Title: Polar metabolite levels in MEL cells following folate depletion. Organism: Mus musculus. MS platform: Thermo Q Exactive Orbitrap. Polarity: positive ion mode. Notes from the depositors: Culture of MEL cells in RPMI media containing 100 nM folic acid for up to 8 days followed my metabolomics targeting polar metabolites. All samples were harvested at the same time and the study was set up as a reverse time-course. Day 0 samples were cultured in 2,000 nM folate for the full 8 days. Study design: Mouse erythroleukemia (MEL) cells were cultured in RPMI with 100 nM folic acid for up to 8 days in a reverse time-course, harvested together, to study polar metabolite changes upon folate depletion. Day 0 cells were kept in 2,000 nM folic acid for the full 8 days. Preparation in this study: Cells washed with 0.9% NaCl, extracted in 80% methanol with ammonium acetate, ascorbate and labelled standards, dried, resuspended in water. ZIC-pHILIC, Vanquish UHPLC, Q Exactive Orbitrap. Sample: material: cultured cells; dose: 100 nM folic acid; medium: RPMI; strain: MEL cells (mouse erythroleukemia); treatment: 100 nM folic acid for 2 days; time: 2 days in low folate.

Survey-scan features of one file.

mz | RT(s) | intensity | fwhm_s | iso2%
400.969 | 733 | 1.1e5 | 14 | -
344.206 | 733 | 9.2e4 | 187 | -
338.039 | 733 | 8.7e4 | 9 | -
195.088 | 733 | 7.7e4 | 44 | -
378.948 | 733 | 7.1e4 | 14 | -
260.001 | 734 | 9.5e4 | 12 | -
218.974 | 735 | 1.9e5 | 14 | -
176.994 | 735 | 1.7e5 | 14 | -
177.948 | 735 | 8.7e4 | 12 | -
193.034 | 737 | 1.6e5 | 12 | -
139.002 | 737 | 1.0e5 | 12 | -
175.024 | 737 | 9.8e4 | 9 | -
147.029 | 737 | 8.0e4 | 12 | -
330.263 | 737 | 7.4e4 | 159 | -
364.202 | 738 | 2.0e5 | 14 | -
360.068 | 738 | 1.4e5 | 10 | -
365.049 | 738 | 7.4e4 | 13 | -
289.980 | 738 | 7.3e4 | 10 | -
256.030 | 740 | 9.2e5 | 13 | 13
272.007 | 740 | 7.3e5 | 12 | -
297.056 | 740 | 5.6e5 | 13 | 12
521.938 | 740 | 4.3e5 | 15 | 2
313.034 | 740 | 3.2e5 | 10 | -
230.990 | 740 | 2.2e5 | 16 | -
274.040 | 740 | 2.0e5 | 13 | -
697.987 | 740 | 9.1e4 | 12 | -
423.008 | 740 | 8.5e4 | 8 | -
285.199 | 740 | 7.6e4 | 126 | -
407.030 | 740 | 7.6e4 | 10 | -
536.914 | 740 | 7.3e4 | 13 | -
158.117 | 740 | 7.2e4 | 156 | -
230.981 | 740 | 7.1e4 | 9 | -
407.042 | 740 | 7.1e4 | 12 | -
522.987 | 742 | 1.6e5 | 14 | -
507.961 | 742 | 1.5e5 | 15 | -
562.964 | 742 | 1.1e5 | 16 | -
713.965 | 742 | 7.9e4 | 12 | -
546.987 | 742 | 7.6e4 | 16 | -
112.049 | 742 | 7.1e4 | 16 | -
353.003 | 744 | 6.6e5 | 15 | -
371.013 | 744 | 6.2e5 | 16 | -
112.051 | 744 | 1.6e5 | 23 | -
404.025 | 745 | 4.1e5 | 19 | -
464.081 | 745 | 1.8e5 | 13 | -
392.995 | 745 | 7.7e4 | 16 | -
236.998 | 747 | 1.2e5 | 37 | -
543.920 | 747 | 7.3e4 | 17 | -
324.058 | 747 | 7.1e4 | 24 | -
606.084 | 749 | 6.5e5 | 16 | -
214.647 | 749 | 1.9e5 | 23 | -
505.974 | 749 | 1.1e5 | 7 | -
157.170 | 751 | 1.2e5 | 97 | -
185.128 | 754 | 2.4e5 | 23 | -
744.770 | 754 | 1.3e5 | 23 | -
340.053 | 754 | 1.1e5 | 13 | -
150.112 | 754 | 9.3e4 | 224 | -
330.072 | 754 | 7.9e4 | 35 | -
369.249 | 757 | 8.3e5 | 23 | -
116.070 | 761 | 8.8e5 | 21 | -
133.097 | 761 | 5.6e5 | 19 | -
202.647 | 761 | 2.5e5 | 21 | -
179.128 | 763 | 4.0e5 | 26 | -
172.133 | 763 | 3.5e5 | 520 | -
115.086 | 763 | 2.8e5 | 19 | -
407.985 | 763 | 2.2e5 | 25 | -
412.940 | 763 | 2.0e5 | 25 | -
744.678 | 763 | 1.5e5 | 12 | -
453.954 | 763 | 1.4e5 | 19 | -
424.101 | 763 | 1.3e5 | 12 | -
744.861 | 763 | 1.1e5 | 21 | -
230.042 | 763 | 1.1e5 | 26 | -
404.286 | 763 | 9.8e4 | 20 | -
146.980 | 765 | 9.1e5 | 263 | -
233.914 | 765 | 1.6e5 | 120 | -
744.588 | 765 | 1.1e5 | 21 | -
213.015 | 765 | 1.0e5 | 32 | -
428.904 | 765 | 7.2e4 | 19 | -
235.913 | 768 | 1.4e5 | 121 | -
274.971 | 768 | 1.3e5 | 26 | -
97.028 | 768 | 1.1e5 | 30 | -
247.165 | 768 | 8.8e4 | 173 | -
163.133 | 768 | 7.1e4 | 99 | -
189.134 | 770 | 2.2e5 | 19 | -
988.525 | 770 | 1.4e5 | 9 | -
144.102 | 772 | 7.5e5 | 19 | -
162.132 | 772 | 2.6e5 | 19 | -
340.063 | 775 | 7.3e5 | 15 | 8
526.997 | 775 | 2.3e5 | 14 | -
328.057 | 777 | 1.4e5 | 12 | -
307.078 | 778 | 1.9e5 | 13 | -
988.643 | 779 | 7.9e4 | 11 | -
561.944 | 782 | 7.5e5 | 16 | -
545.964 | 782 | 5.4e5 | 15 | 18
563.977 | 782 | 4.6e5 | 16 | -
243.157 | 782 | 3.5e5 | 24 | -
583.926 | 782 | 1.9e5 | 16 | -
562.993 | 782 | 1.3e5 | 17 | -
127.061 | 782 | 1.1e5 | 36 | -
308.072 | 782 | 9.2e4 | 13 | -
988.761 | 782 | 8.9e4 | 17 | -
262.050 | 782 | 8.4e4 | 17 | -
545.981 | 782 | 2.6e5 | 14 | -
586.993 | 783 | 1.7e5 | 16 | -
152.057 | 783 | 1.3e5 | 32 | -
372.035 | 783 | 4.2e5 | 11 | -
444.031 | 785 | 4.4e5 | 18 | -
364.065 | 785 | 1.2e5 | 22 | -
988.703 | 785 | 1.0e5 | 13 | -
564.978 | 785 | 9.8e4 | 17 | -
598.067 | 786 | 4.2e5 | 14 | -
422.035 | 786 | 1.4e5 | 14 | -
442.085 | 786 | 1.3e5 | 13 | -
257.153 | 786 | 1.1e5 | 11 | -
603.023 | 788 | 8.0e4 | 16 | -
405.009 | 788 | 3.6e5 | 14 | -
988.468 | 792 | 7.4e4 | 6 | -
234.077 | 793 | 1.1e5 | 107 | -
250.037 | 793 | 9.4e4 | 13 | -
477.062 | 795 | 5.3e5 | 12 | 3
499.045 | 795 | 1.4e5 | 13 | -
714.976 | 796 | 4.7e5 | 36 | -
779.699 | 798 | 4.4e5 | 43 | -
290.123 | 798 | 3.5e5 | 70 | -
857.568 | 798 | 1.6e5 | 28 | -
857.269 | 798 | 1.4e5 | 25 | -
272.112 | 798 | 1.4e5 | 62 | -
493.026 | 798 | 1.1e5 | 13 | -
779.791 | 799 | 2.9e5 | 37 | -
779.882 | 799 | 2.2e5 | 36 | -
779.244 | 799 | 1.8e5 | 6 | -
715.142 | 799 | 1.6e5 | 28 | -
714.308 | 799 | 9.2e4 | 6 | -
857.167 | 799 | 8.2e4 | 24 | -
779.973 | 801 | 1.4e5 | 40 | -
857.468 | 802 | 1.8e5 | 25 | -
780.062 | 802 | 1.3e5 | 10 | -
857.669 | 802 | 1.2e5 | 15 | -
714.558 | 804 | 8.6e5 | 34 | -
714.475 | 804 | 5.5e5 | 40 | -
779.426 | 804 | 4.8e5 | 36 | -
779.517 | 804 | 4.7e5 | 33 | -
714.392 | 804 | 3.7e5 | 21 | -
857.369 | 804 | 1.9e5 | 22 | -
659.747 | 804 | 1.6e5 | 22 | -
247.093 | 804 | 1.2e5 | 64 | -
952.520 | 804 | 1.0e5 | 13 | -
952.631 | 804 | 7.6e4 | 31 | -
779.608 | 805 | 4.5e5 | 42 | -
715.059 | 805 | 3.0e5 | 36 | -
779.335 | 805 | 2.5e5 | 34 | -
659.825 | 805 | 1.5e5 | 10 | -
793.543 | 808 | 7.6e4 | 6 | -
659.669 | 810 | 1.1e5 | 31 | -
255.097 | 811 | 8.1e5 | 39 | -
991.741 | 813 | 2.0e5 | 6 | -
659.593 | 813 | 9.7e4 | 7 | -
74.098 | 813 | 7.3e4 | 6 | -
186.123 | 814 | 7.4e4 | 21 | -
793.594 | 816 | 8.2e4 | 7 | -
835.308 | 817 | 1.4e5 | 10 | -
835.417 | 817 | 1.1e5 | 12 | -
881.715 | 819 | 9.0e4 | 6 | -
933.698 | 820 | 9.0e4 | 15 | -
991.553 | 820 | 8.6e4 | 6 | -
933.344 | 822 | 2.1e5 | 21 | -
933.463 | 822 | 1.9e5 | 16 | -
659.824 | 822 | 1.3e5 | 12 | -
149.013 | 822 | 1.2e5 | 79 | -
659.979 | 822 | 1.1e5 | 6 | -
835.470 | 822 | 9.8e4 | 15 | -
216.632 | 822 | 9.4e4 | 25 | -
84.081 | 822 | 8.6e4 | 21 | -
358.200 | 822 | 6.8e4 | 16 | -
835.151 | 823 | 1.3e5 | 6 | -
835.205 | 823 | 1.3e5 | 6 | -
793.645 | 823 | 9.2e4 | 6 | -
881.713 | 825 | 1.3e5 | 6 | -
130.086 | 826 | 7.4e5 | 19 | -
154.124 | 826 | 2.4e5 | 19 | -
148.116 | 826 | 2.3e5 | 18 | -
171.185 | 826 | 1.9e5 | 117 | -
128.071 | 826 | 1.6e5 | 24 | -
835.363 | 826 | 9.8e4 | 7 | -
90.094 | 826 | 8.2e4 | 18 | -
793.545 | 828 | 9.3e4 | 12 | -
835.043 | 828 | 8.7e4 | 6 | -
933.404 | 829 | 2.1e5 | 10 | -
933.287 | 829 | 1.6e5 | 9 | -
991.678 | 829 | 1.4e5 | 6 | -
793.693 | 829 | 1.3e5 | 13 | -
881.771 | 829 | 1.1e5 | 9 | -
991.491 | 831 | 1.3e5 | 9 | -
835.418 | 831 | 1.1e5 | 4 | -
933.228 | 831 | 1.1e5 | 9 | -
793.394 | 831 | 9.0e4 | 9 | -
147.076 | 831 | 8.6e4 | 7 | -
140.126 | 832 | 2.0e5 | 238 | -
218.186 | 832 | 1.2e5 | 62 | -
991.552 | 832 | 1.1e5 | 13 | -
793.645 | 832 | 9.1e4 | 7 | -
881.497 | 832 | 9.1e4 | 7 | -
715.142 | 832 | 7.6e4 | 7 | -
881.603 | 834 | 1.6e5 | 7 | -
881.659 | 834 | 1.5e5 | 7 | -
933.636 | 834 | 9.2e4 | 7 | -
857.670 | 834 | 7.5e4 | 19 | -
184.181 | 835 | 6.7e5 | 316 | -
212.212 | 835 | 5.3e5 | 184 | -
186.196 | 835 | 3.6e5 | 220 | -
167.154 | 835 | 3.4e5 | 256 | -
128.953 | 835 | 1.9e5 | 58 | -
881.549 | 835 | 1.1e5 | 6 | -
217.191 | 835 | 8.1e4 | 107 | -
857.268 | 835 | 8.0e4 | 9 | -
143.154 | 837 | 3.7e5 | 343 | -
136.021 | 837 | 7.2e4 | 197 | -
187.180 | 840 | 8.1e4 | 206 | -
145.170 | 843 | 1.3e5 | 330 | -
857.267 | 843 | 1.2e5 | 13 | -
779.791 | 844 | 2.8e5 | 7 | -
162.929 | 844 | 1.3e5 | 53 | -
991.615 | 844 | 1.2e5 | 7 | -
156.149 | 844 | 8.9e4 | 59 | -
202.921 | 844 | 8.7e4 | 53 | -
213.215 | 844 | 7.2e4 | 40 | -
175.057 | 846 | 1.0e5 | 6 | -
130.933 | 846 | 7.3e4 | 43 | -
263.146 | 846 | 7.0e4 | 14 | -
141.139 | 847 | 3.6e5 | 289 | -
991.679 | 847 | 1.7e5 | 7 | -
175.110 | 849 | 7.6e5 | 16 | -
70.065 | 850 | 3.3e5 | 9 | -
175.108 | 850 | 2.1e5 | 23 | -
175.107 | 850 | 1.3e5 | 10 | -
214.227 | 853 | 9.1e4 | 53 | -
144.138 | 854 | 1.5e5 | 319 | -
175.197 | 854 | 1.3e5 | 28 | -
213.066 | 854 | 1.1e5 | 25 | -
175.182 | 856 | 2.6e5 | 7 | -
714.390 | 856 | 1.6e5 | 9 | -
117.139 | 856 | 1.0e5 | 163 | -
100.112 | 856 | 8.8e4 | 392 | -
70.065 | 857 | 6.2e5 | 7 | -
714.976 | 857 | 3.0e5 | 10 | -
184.130 | 857 | 1.4e5 | 26 | -
558.986 | 857 | 1.3e5 | 13 | -
247.176 | 857 | 1.1e5 | 10 | -
74.024 | 857 | 8.4e4 | 20 | -
231.076 | 857 | 7.8e4 | 26 | -
158.092 | 859 | 7.1e5 | 25 | -
213.075 | 859 | 1.7e5 | 22 | -
253.096 | 859 | 1.1e5 | 15 | -
247.165 | 859 | 1.0e5 | 12 | -
207.109 | 859 | 9.0e4 | 19 | -
372.216 | 859 | 7.6e4 | 13 | -
185.118 | 859 | 7.5e4 | 6 | -
368.195 | 859 | 7.0e4 | 10 | -
219.108 | 860 | 8.1e5 | 19 | -
219.083 | 860 | 3.8e5 | 26 | -
779.607 | 860 | 2.4e5 | 9 | -
779.334 | 860 | 2.1e5 | 16 | -
393.194 | 860 | 1.9e5 | 15 | -
292.197 | 860 | 1.5e5 | 15 | -
409.158 | 860 | 9.2e4 | 15 | -
539.992 | 860 | 7.7e4 | 13 | -
387.176 | 860 | 7.6e4 | 13 | -
386.206 | 860 | 7.4e5 | 16 | -
112.087 | 862 | 6.4e5 | 16 | -
70.065 | 862 | 6.1e5 | 6 | -
173.103 | 862 | 5.8e5 | 22 | -
371.212 | 862 | 5.6e5 | 13 | -
177.122 | 862 | 5.6e5 | 28 | -
184.124 | 862 | 5.2e5 | 23 | -
116.071 | 862 | 4.8e5 | 25 | -
254.092 | 862 | 3.7e5 | 20 | -
138.105 | 862 | 3.2e5 | 16 | -
174.088 | 862 | 2.9e5 | 23 | -
146.092 | 862 | 2.9e5 | 25 | -
175.180 | 862 | 2.8e5 | 9 | -
129.113 | 862 | 2.7e5 | 16 | -
428.036 | 862 | 2.3e5 | 18 | -
175.132 | 862 | 1.8e5 | 9 | -
148.108 | 862 | 1.4e5 | 15 | -
136.103 | 862 | 1.4e5 | 15 | -
235.047 | 862 | 1.2e5 | 22 | -
91.743 | 862 | 1.1e5 | 12 | -
235.098 | 862 | 8.8e4 | 20 | -
391.052 | 862 | 6.8e4 | 19 | -
145.108 | 863 | 3.9e5 | 25 | -
359.238 | 863 | 2.7e5 | 13 | -
157.108 | 863 | 1.4e5 | 20 | -
387.210 | 863 | 1.3e5 | 14 | -
128.082 | 863 | 1.1e5 | 19 | -
73.063 | 863 | 9.7e4 | 12 | -
241.064 | 863 | 8.4e4 | 20 | -
213.215 | 865 | 9.9e4 | 19 | -
87.092 | 865 | 8.7e4 | 124 | -
188.176 | 865 | 7.3e4 | 23 | -
415.176 | 865 | 7.2e4 | 15 | -
175.128 | 866 | 8.8e5 | 7 | -
210.196 | 866 | 4.5e5 | 256 | -
715.893 | 866 | 1.7e5 | 4 | -
175.183 | 866 | 1.7e5 | 6 | -
714.392 | 866 | 1.5e5 | 7 | -
185.165 | 866 | 9.7e4 | 239 | -
162.076 | 866 | 8.9e4 | 6 | -
330.263 | 866 | 8.9e4 | 7 | -
319.030 | 866 | 7.6e4 | 10 | -
155.107 | 866 | 7.3e4 | 10 | -
169.170 | 866 | 7.0e4 | 6 | -
175.112 | 867 | 8.7e5 | 7 | -
177.126 | 867 | 1.1e5 | 6 | -
714.975 | 867 | 9.2e4 | 6 | -
198.112 | 869 | 6.8e4 | 266 | -
170.096 | 870 | 1.9e5 | 523 | -
144.065 | 870 | 9.9e4 | 279 | -
228.232 | 870 | 7.1e4 | 279 | -
175.127 | 872 | 5.4e5 | 12 | -
116.107 | 873 | 8.7e4 | 275 | -
214.227 | 873 | 8.5e4 | 69 | -
217.191 | 873 | 7.6e4 | 234 | -
238.180 | 873 | 7.0e4 | 10 | -
175.112 | 875 | 5.4e5 | 9 | -
70.065 | 875 | 2.8e5 | 10 | -
714.476 | 875 | 1.8e5 | 13 | -
175.133 | 875 | 1.0e5 | 22 | -
257.153 | 875 | 8.2e4 | 12 | -
157.133 | 876 | 1.7e5 | 315 | -
150.112 | 876 | 9.5e4 | 269 | -
175.128 | 878 | 4.1e5 | 7 | -
779.700 | 878 | 1.0e5 | 19 | -
185.184 | 878 | 9.2e4 | 189 | -
340.267 | 878 | 8.0e4 | 109 | -
132.102 | 879 | 9.5e4 | 272 | -
252.664 | 879 | 8.4e4 | 23 | -
241.154 | 879 | 7.5e4 | 270 | -
252.163 | 881 | 2.6e5 | 25 | -
182.165 | 882 | 2.5e5 | 252 | -
779.884 | 882 | 7.5e4 | 6 | -
175.127 | 884 | 2.5e5 | 15 | -
136.021 | 884 | 7.2e4 | 272 | -
779.607 | 885 | 9.8e4 | 6 | -
162.076 | 885 | 8.1e4 | 264 | -
155.107 | 885 | 7.5e4 | 256 | -
149.013 | 887 | 8.7e4 | 141 | -
339.264 | 891 | 3.0e5 | 461 | -
159.149 | 896 | 2.3e5 | 332 | -
714.977 | 896 | 1.1e5 | 13 | -
779.518 | 899 | 9.7e4 | 16 | -
714.392 | 899 | 7.9e4 | 6 | -
156.149 | 900 | 1.0e5 | 233 | -
289.248 | 900 | 9.7e4 | 250 | -
156.077 | 902 | 1.1e5 | 206 | -
247.093 | 902 | 7.0e4 | 102 | -
151.096 | 906 | 9.1e4 | 266 | -
176.139 | 966 | 7.2e4 | 77 | -
130.933 | 975 | 7.5e4 | 223 | -
287.244 | 1004 | 3.6e5 | 65 | -
159.168 | 1025 | 8.5e4 | 104 | -
351.937 | 1065 | 9.7e4 | 142 | -
155.990 | 1067 | 7.4e4 | 170 | -
233.967 | 1069 | 8.5e4 | 187 | -
119.039 | 1099 | 1.1e5 | 142 | -
273.960 | 1099 | 1.1e5 | 109 | -
374.903 | 1104 | 1.2e5 | 103 | -
120.023 | 1105 | 8.4e4 | 115 | -
143.039 | 1108 | 6.1e5 | 187 | -
198.001 | 1108 | 1.4e5 | 201 | -
181.939 | 1108 | 9.2e4 | 26 | -
174.001 | 1108 | 8.4e4 | 136 | -
197.017 | 1110 | 2.0e5 | 173 | -
126.055 | 1110 | 8.1e4 | 267 | -
296.926 | 1111 | 1.0e5 | 46 | -
102.013 | 1111 | 8.8e4 | 142 | -
125.071 | 1117 | 1.2e5 | 530 | -
218.948 | 1119 | 8.4e4 | 24 | -
168.946 | 1120 | 7.2e5 | 8 | -
250.051 | 1123 | 7.3e4 | 13 | -
147.168 | 1126 | 1.1e5 | 113 | -
96.957 | 1126 | 1.0e5 | 31 | -
148.097 | 1126 | 6.9e4 | 263 | -
263.146 | 1128 | 1.6e5 | 25 | -
140.971 | 1129 | 6.1e5 | 24 | -
129.002 | 1129 | 7.0e4 | 6 | -
162.929 | 1130 | 4.6e5 | 23 | -
245.233 | 1130 | 1.2e5 | 64 | -
226.904 | 1130 | 8.6e4 | 7 | -
217.104 | 1130 | 8.5e4 | 7 | -
202.921 | 1132 | 6.3e5 | 23 | -
180.964 | 1132 | 3.7e5 | 17 | -
128.992 | 1132 | 2.5e5 | 6 | -
128.904 | 1132 | 1.8e5 | 9 | -
136.950 | 1132 | 1.7e5 | 44 | -
186.944 | 1132 | 9.8e4 | 17 | -
583.275 | 1132 | 9.0e4 | 10 | -
128.941 | 1132 | 8.0e4 | 6 | -
128.965 | 1132 | 7.8e4 | 4 | -
206.943 | 1133 | 2.8e5 | 17 | -
234.929 | 1133 | 2.8e5 | 7 | -
378.879 | 1133 | 2.4e5 | 42 | -
